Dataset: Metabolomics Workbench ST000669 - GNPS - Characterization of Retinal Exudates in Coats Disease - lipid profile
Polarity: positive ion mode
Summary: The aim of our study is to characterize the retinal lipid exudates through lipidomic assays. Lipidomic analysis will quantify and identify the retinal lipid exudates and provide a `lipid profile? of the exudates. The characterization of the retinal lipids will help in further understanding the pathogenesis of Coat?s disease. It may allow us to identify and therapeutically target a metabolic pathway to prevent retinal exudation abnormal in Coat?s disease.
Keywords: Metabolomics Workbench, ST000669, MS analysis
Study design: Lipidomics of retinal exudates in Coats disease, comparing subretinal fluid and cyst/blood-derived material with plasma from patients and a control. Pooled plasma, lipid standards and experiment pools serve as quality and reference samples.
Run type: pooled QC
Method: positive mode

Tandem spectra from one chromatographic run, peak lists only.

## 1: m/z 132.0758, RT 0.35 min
strong (>30%): 90.0510 86.0925
medium (5-30%): 87.0518 86.0549 72.0464 69.0408 114.0621
weak (<5%): 69.0660 58.0627 90.0875 68.0435 87.0739 58.0763

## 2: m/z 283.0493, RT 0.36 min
strong (>30%): 177.0427 114.9612 71.0389
medium (5-30%): 266.1182 227.0936 88.0601 88.0666 180.9846 163.0304 134.9995 96.9475 80.9521
weak (<5%): 241.1021 181.0815

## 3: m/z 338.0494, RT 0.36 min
strong (>30%): 179.0393 177.0423
medium (5-30%): 280.0932 71.0379 221.0188 162.0508 88.0636 220.0658 164.0352 338.0543 177.0643 285.0440 265.0909
weak (<5%): 105.0905 174.0493 73.0346 126.0367 194.0642 141.0688 124.0403 203.0397 166.0883

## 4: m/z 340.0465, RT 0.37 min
strong (>30%): 179.0394 176.0645 181.0350 323.1020
medium (5-30%): 322.1187 224.0300 177.0411 340.0471 80.9482 221.0227 162.0521 254.8232 287.0475 71.0382 278.1310 88.0657 223.9133 280.0951 196.8671
weak (<5%): 164.0302 119.9987 258.0642

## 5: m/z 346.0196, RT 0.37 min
strong (>30%): 346.0200 186.9526
medium (5-30%): 169.9840 80.9485 302.0321 115.0014 263.9838 97.9740 239.9572 203.9801 284.0171 328.1074 214.0519 141.1012 292.9555 115.1225 154.0294 222.9060 328.0103
weak (<5%): 196.0424 172.9868 226.0380

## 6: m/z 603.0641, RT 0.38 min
strong (>30%): 299.0074 520.9697 275.0634 135.0022 439.0645 438.9659
medium (5-30%): 463.0183 274.9640 460.8526 291.1102 260.9259 244.9499 262.9210 438.7921 462.8391 357.0712 484.9056 238.8780 378.8381 520.8138 112.8961 335.0934

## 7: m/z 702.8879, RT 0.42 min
strong (>30%): 702.8864 538.8851 292.8746 276.9015 522.9079
medium (5-30%): 440.9107 300.9474 456.8811 316.9188 136.9403 218.9422 604.7845 284.9729 234.9157 112.8942 464.9476 546.9510 620.8853 310.8466 332.8969 506.7982 294.8682

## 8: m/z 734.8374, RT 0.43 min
strong (>30%): 734.8358 292.8746 554.8581 456.8818
medium (5-30%): 636.8623 472.8555 316.9203 570.8286 538.8846 300.9462 276.9022 480.9265 218.9421 136.9397 112.8946 578.9089 234.9167 496.9017 562.9269 398.9240 414.9009 440.9079

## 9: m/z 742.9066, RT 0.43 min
strong (>30%): 742.9081 562.9289 300.9461 480.9254 578.9024 316.9198 464.9508
medium (5-30%): 218.9426 644.9305 398.9245 136.9394 546.9539 382.9497 284.9709 234.9170 660.9040 496.9004 292.8750
weak (<5%): 414.8940 202.9692 332.8932 546.7820

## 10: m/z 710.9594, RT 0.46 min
strong (>30%): 612.8491 710.9613 514.8719 546.9551 234.9147 316.9194 332.8941 334.8902 300.9465 318.9181 416.8918 284.9705 512.8696 136.9388
medium (5-30%): 236.9158 464.9503 218.9416 530.9769 414.8932 448.9775 610.8445 530.8431

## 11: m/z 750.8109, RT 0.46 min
strong (>30%): 750.8077 292.8759 570.8322 472.8542 316.9202 554.8570 652.8339
medium (5-30%): 234.9156 496.8997 488.8277 136.9387 218.9410 300.9418 332.8907 276.9052 456.8818 578.9043 308.8486 112.8949 374.8741 480.9267 562.9407

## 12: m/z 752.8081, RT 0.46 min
strong (>30%): 752.8121 294.8715 392.9051 572.8305
medium (5-30%): 474.8552 654.8246 292.8726 316.9238 556.8480 490.8288 234.9183 376.9272 136.9391 300.9462 318.9207 572.8840 554.8615 218.9428 458.8712 652.8202 294.9265 310.8504

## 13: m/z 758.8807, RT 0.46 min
strong (>30%): 758.8799 578.9006 316.9198 480.9251 300.9450 660.9044 496.8986
medium (5-30%): 562.9246 218.9415 398.9216 594.8742 234.9158 136.9390 414.8960 464.9485 382.9494 332.8929
weak (<5%): 284.9713 676.8824 699.1159 202.9682 334.8868

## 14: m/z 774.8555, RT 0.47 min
strong (>30%): 774.8518 316.9200 594.8718 496.8983 578.8995 676.8751 480.9238
medium (5-30%): 414.8959 234.9164 300.9453 398.9229 218.9421 332.8933 136.9398 512.8712 610.8455
weak (<5%): 382.9498 692.8468 714.7844 677.0474 430.8727 758.8602

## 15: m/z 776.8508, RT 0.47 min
strong (>30%): 776.8519 596.8729 316.9191 498.8949 580.8943 318.9162
medium (5-30%): 678.8771 496.8991 300.9466 218.9418 578.9031 482.9242 594.8759 416.8926 234.9162 716.8143 332.8918 136.9385 334.8896 480.9225 398.9246 514.8679

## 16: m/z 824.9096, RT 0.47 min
strong (>30%): 824.9093 562.9254 644.9290 300.9461 464.9516
medium (5-30%): 316.9195 480.9188 726.9263 660.9016 546.9541 218.9428 528.8419 284.9718 628.8171 332.8964 496.8994 530.8394 234.9160 398.9241 334.8912 578.9027 136.9386

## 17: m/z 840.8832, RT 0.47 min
strong (>30%): 840.8801 562.9264 480.9266 316.9200 660.9074 742.9069 578.9031
medium (5-30%): 300.9457 496.8982 464.9495 398.9220 644.9274 218.9404 676.8777 546.9620 234.9180 382.9491 136.9399 332.8904
weak (<5%): 414.8997 284.9730 594.8737

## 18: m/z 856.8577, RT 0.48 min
strong (>30%): 856.8601 578.9018 316.9177 480.9218 758.8804 676.8741 496.8972
medium (5-30%): 660.8989 300.9451 594.8745 562.9279 398.9213 414.8956 218.9424 332.8942 234.9168 136.9386 464.9532 692.8481 512.8730
weak (<5%): 382.9492 774.8537

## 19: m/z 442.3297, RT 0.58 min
strong (>30%): 425.3120 442.3343
medium (5-30%): 175.1307 59.0512 117.0877 233.1761 291.2151 407.2649
weak (<5%): 327.2081 437.1904 407.3204 187.1771 389.2903 133.0836 57.0311 424.3692

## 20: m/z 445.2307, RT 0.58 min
strong (>30%): 445.2320 59.0623
medium (5-30%): 271.2037 253.1960 427.2843
weak (<5%): 157.1026 428.3019 384.9528 362.9546 147.1177 399.2852 347.1403 159.1164 399.2729

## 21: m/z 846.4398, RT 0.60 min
strong (>30%): 415.2094 432.2362
medium (5-30%): 846.4399 119.0854 281.1383
weak (<5%): 135.0803 295.1174 397.2007 413.8925

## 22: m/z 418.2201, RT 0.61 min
strong (>30%): 418.2217 120.0883 119.0840
medium (5-30%): 121.0914 401.1955 281.0972 401.2332
weak (<5%): 249.1136 136.0846 134.0671 107.0895 115.0553 105.0725 117.0706 401.2213 91.0540 118.0707

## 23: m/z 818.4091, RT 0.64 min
strong (>30%): 415.2104 432.2371
medium (5-30%): 387.1789 818.4097 404.2069 119.0852 281.1375
weak (<5%): 135.0798 267.1227 397.1971 105.0699 295.1154

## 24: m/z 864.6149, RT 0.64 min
strong (>30%): 415.2102 432.2398 416.2125 453.1617
medium (5-30%): 450.2380 434.2363 119.0848 417.2028 450.2859 454.1591 438.1880 433.2487 281.1364 449.2309 449.2697 864.6261 450.3147 297.1310 450.1946
weak (<5%): 433.2197 456.1682 450.1721

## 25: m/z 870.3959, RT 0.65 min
strong (>30%): 455.1674 456.1697 454.1697
medium (5-30%): 453.1656

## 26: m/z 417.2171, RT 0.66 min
strong (>30%): 119.0845 417.2163 120.0880
medium (5-30%): 121.0912 135.0786
weak (<5%): 133.0622 136.0833 91.0554 118.0713 107.0860 119.1306 117.0678 296.1172 283.1393 282.1355 134.0682 297.1089 235.1454 115.0547 399.2016 127.0381 297.1442

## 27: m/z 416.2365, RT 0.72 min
strong (>30%): 119.0852 120.0885
medium (5-30%): 135.0798 136.0834
weak (<5%): 282.1414 133.0643 91.0540 117.0696 107.0854 281.1378 134.0678 296.1218 118.0731 398.2038 108.0883 115.0543 129.0537

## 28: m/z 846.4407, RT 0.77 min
strong (>30%): 415.2092 432.2362
medium (5-30%): 119.0852 846.4381 281.1376
weak (<5%): 135.0798 397.1993 295.1171

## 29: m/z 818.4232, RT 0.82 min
strong (>30%): 387.1916 415.2120
medium (5-30%): 818.4189 404.2174 432.2375 331.1307 119.0851 281.1389
weak (<5%): 801.3907 135.0803 416.2160 453.1663 404.2753 437.1874 397.1957 417.2172

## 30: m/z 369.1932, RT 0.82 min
strong (>30%): 313.1212
medium (5-30%): 83.0497 257.0569 175.0166
weak (<5%): 227.0492 147.1174 352.2659 334.2073 55.0569 309.1711 119.0861 91.0587

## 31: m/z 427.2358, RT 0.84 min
strong (>30%): 427.2342 59.0626
weak (<5%): 391.3235 344.9901 410.3177 283.1719 409.3305 262.9842 392.2827 212.2018 331.2660

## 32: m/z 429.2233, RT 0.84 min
strong (>30%): 429.2285 119.0843
medium (5-30%): 313.1190 133.1014 369.1738 369.1917 309.1699 135.0831
weak (<5%): 412.2102 257.0580 59.0614 236.9324 368.9791 147.0673 228.1913 308.9554 295.1604 287.2346 133.0610 175.1448 175.0155 91.0552

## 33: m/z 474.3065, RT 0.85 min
strong (>30%): 59.0626 457.2771
medium (5-30%): 119.0845 439.2501 263.1261 60.0648 261.1100 211.1338 457.2192 415.2105 88.1121 129.0543 229.1418
weak (<5%): 111.0442 135.0791 397.1973 161.1299 429.2225 329.2354 133.0630 339.1773 357.1891

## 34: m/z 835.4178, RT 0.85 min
strong (>30%): 421.2166 835.4075 437.1938
weak (<5%): 287.1476 453.1671 439.2330 420.2134 420.1882 421.1403 423.1411

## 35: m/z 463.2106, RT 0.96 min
strong (>30%): 463.2104
medium (5-30%): 422.1815 59.0617 403.1375 445.3311 381.1068
weak (<5%): 365.1308 403.2147 120.0894 298.9495 427.3307 384.9342 342.0158 446.1280 422.2271 421.1801 341.0189 163.1091 147.0622 221.1462 446.1861 403.2347

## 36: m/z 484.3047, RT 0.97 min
strong (>30%): 484.3079 88.1123 431.3508 449.3645 467.3730 403.3564
medium (5-30%): 413.3418 389.3401 421.3643
weak (<5%): 385.3465 395.3202 291.2357 317.2473 327.2002 371.3276 482.7709 387.3235 331.2644 161.1306 395.3467 279.2182 88.0756

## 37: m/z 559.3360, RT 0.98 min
strong (>30%): 503.1554 102.1292 59.0634 541.3994
medium (5-30%): 429.3198 261.1049 489.1193 103.1313 229.1499 175.1291 503.1348 216.2031

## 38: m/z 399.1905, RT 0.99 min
strong (>30%): 343.1305 338.9693 256.9682
medium (5-30%): 287.0664 119.0851 227.0470 235.1455 175.0160 299.1591
weak (<5%): 274.9755 338.9465 129.0685 356.9859 143.0869 283.0911 279.1346 57.0713 86.0956 83.0495 59.0625 265.1418 98.9785

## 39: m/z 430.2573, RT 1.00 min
strong (>30%): 88.1131 430.2572 133.0659 413.1897
medium (5-30%): 279.1244 119.0878 413.2078 399.1926 251.1261 395.1866 189.1607 395.3311
weak (<5%): 59.0614 102.1276 181.1566 105.0703 413.3326 235.2042 120.0901 115.0707

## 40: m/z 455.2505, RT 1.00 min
strong (>30%): 455.2548 59.0620
weak (<5%): 59.0852 228.1902 119.0892 88.1146 187.1444 420.3128 321.2209 438.1735

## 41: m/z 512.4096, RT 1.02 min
strong (>30%): 468.3591 512.4172 477.3933 283.1765
medium (5-30%): 495.3853 327.1992 133.0849 459.3744 441.3632 494.3725 391.2750 494.3431 409.1696 133.0976 441.3799
weak (<5%): 297.2067 184.0766 459.3406 495.2315 477.3643 459.3945 129.0513

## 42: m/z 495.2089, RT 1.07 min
strong (>30%): 495.2131
medium (5-30%): 184.0726 185.0762
weak (<5%): 437.3677 59.0628 435.1756 435.1531 374.9401 124.9978 374.9264 435.2166 434.9462 477.3316 415.2877 477.3784 477.3054 413.2582 210.1814 356.9207 166.1001 268.8755

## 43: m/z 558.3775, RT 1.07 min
strong (>30%): 558.3723
medium (5-30%): 102.1283 462.9816 523.3502 523.4380 467.2765 505.4175 475.0197 523.3986 541.4023 541.3081
weak (<5%): 119.0907 88.1144 411.2293 335.1277 115.0698 457.2719 456.2735 449.2672 369.2664 230.2425 59.0504

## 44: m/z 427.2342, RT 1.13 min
strong (>30%): 427.2331 59.0612
medium (5-30%): 88.1119 367.0290 119.0856

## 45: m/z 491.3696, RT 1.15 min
strong (>30%): 491.3679
medium (5-30%): 432.2256 473.3552
weak (<5%): 431.2455 377.3262 371.1041 105.1085 431.2073 387.2631 473.3776 59.0623 387.2367 88.1141

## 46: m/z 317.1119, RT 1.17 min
strong (>30%): 317.1133 256.9648 282.2500 300.2596 274.9739
medium (5-30%): 246.2281 196.9513 264.2379 97.1009 135.1135 98.9768 162.1343
weak (<5%): 226.1788 99.9781 98.1045 82.0747 81.0703 109.0995 56.0575 55.0560 121.1005 98.9705

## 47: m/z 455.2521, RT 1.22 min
strong (>30%): 455.2546 59.0621
medium (5-30%): 119.0830
weak (<5%): 419.3514 401.3409 395.3431 59.0900

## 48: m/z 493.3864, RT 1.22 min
strong (>30%): 476.3007 493.3874 364.1701 475.3722 308.1055 475.2993
medium (5-30%): 251.0489 415.3551 185.0793 420.2407 363.1644 343.2699 458.2970

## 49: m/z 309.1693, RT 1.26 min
strong (>30%): 133.0627 231.0977 249.1108
medium (5-30%): 292.2613 159.1144 277.1747 118.9193 151.1088 57.0771 144.0963 291.2339 240.0980 236.1690 292.2307 143.0842 141.0772 249.1886 161.1324 133.0987 119.0886 189.0022 187.1074

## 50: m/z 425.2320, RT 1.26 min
strong (>30%): 133.0640 291.1605
medium (5-30%): 177.1243 233.1196 135.0798 408.1607 407.3236 99.0435 364.9691 135.1200 239.1443
weak (<5%): 390.3064 119.0898 187.1119 214.9921 141.0936 372.2990 347.2250 342.9593 165.0911

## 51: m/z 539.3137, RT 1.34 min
strong (>30%): 539.3158
medium (5-30%): 502.3266 104.1077 439.1855 455.1863 319.1946 509.7805 521.4170
weak (<5%): 184.0746 337.2708 499.2111 473.2106 504.4161 503.4175 522.4022 240.0983 399.1540 81.0677 522.4350 502.2445 124.9994 279.2312

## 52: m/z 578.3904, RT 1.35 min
strong (>30%): 520.3376
medium (5-30%): 184.0726 578.3896 502.3275
weak (<5%): 451.1608 104.1063 561.2786 561.2517 395.1070

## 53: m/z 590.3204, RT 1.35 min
strong (>30%): 590.3163 531.2483
medium (5-30%): 573.3972
weak (<5%): 104.1057 447.2545 133.0838 291.2272 247.2028 407.2611 177.1135 415.2099 487.2274 146.9814 588.5239 407.2407 221.1363 385.2679 359.2013

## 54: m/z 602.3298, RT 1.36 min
strong (>30%): 544.3371 602.3274
medium (5-30%): 184.0731
weak (<5%): 104.1080 526.3250 542.3105 486.2873 258.1068 479.1771 502.3216 439.2023

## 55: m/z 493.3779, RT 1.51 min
strong (>30%): 493.3768
medium (5-30%): 476.3028 457.3618 475.3788 364.1818 420.2380 439.3640
weak (<5%): 307.1081 415.3512 363.1674 433.2424 447.3547 364.1649 308.1162 421.3324 419.3707 59.0611 184.0747 475.3466 59.0752 317.2508 285.2527

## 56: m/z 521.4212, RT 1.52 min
strong (>30%): 184.0732 503.3327
medium (5-30%): 185.0761 104.1070 124.9995 105.1099
weak (<5%): 519.6804 338.2772 86.0970 258.1098 444.2561

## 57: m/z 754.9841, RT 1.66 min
strong (>30%): 518.3206 496.3406 754.9937
medium (5-30%): 459.2482 184.0730 478.3288 104.1074 519.3234
weak (<5%): 497.3462 507.3232 386.0682 460.2568 313.2699 590.1741 701.3760 510.3528

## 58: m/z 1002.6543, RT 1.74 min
strong (>30%): 1002.6595
medium (5-30%): 991.6718 496.3405
weak (<5%): 518.3170 534.2943 754.9893 510.3487 104.1066 459.2476 478.3288 184.0699

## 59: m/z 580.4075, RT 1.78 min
strong (>30%): 522.3546
medium (5-30%): 184.0730 580.4055 504.3442
weak (<5%): 104.1069

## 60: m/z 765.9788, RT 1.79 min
strong (>30%): 518.3204
medium (5-30%): 459.2493 765.9894
weak (<5%): 104.1065 519.3292 580.5199 528.3385 313.2619 544.3028 460.2639 496.3341 443.2766 534.2881

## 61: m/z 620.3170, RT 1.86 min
strong (>30%): 620.3221
medium (5-30%): 560.3014 504.2772
weak (<5%): 104.1066 184.0725 445.2032 501.2259 321.2068 457.1990 560.1918 475.2120 618.3487 162.9470 441.1995 478.2025 504.3006 504.3411 522.3550 282.0459 296.0546

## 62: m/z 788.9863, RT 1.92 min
strong (>30%): 788.9967
medium (5-30%): 541.3257 528.3206 522.3572
weak (<5%): 504.3403 518.3232 184.0730 104.1069 541.8346 507.3288 319.1968

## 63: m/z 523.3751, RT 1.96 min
strong (>30%): 184.0731 505.3479
medium (5-30%): 185.0762 104.1073 124.9996
weak (<5%): 105.1108 340.2935 86.0971 446.2727 521.6963 258.1100
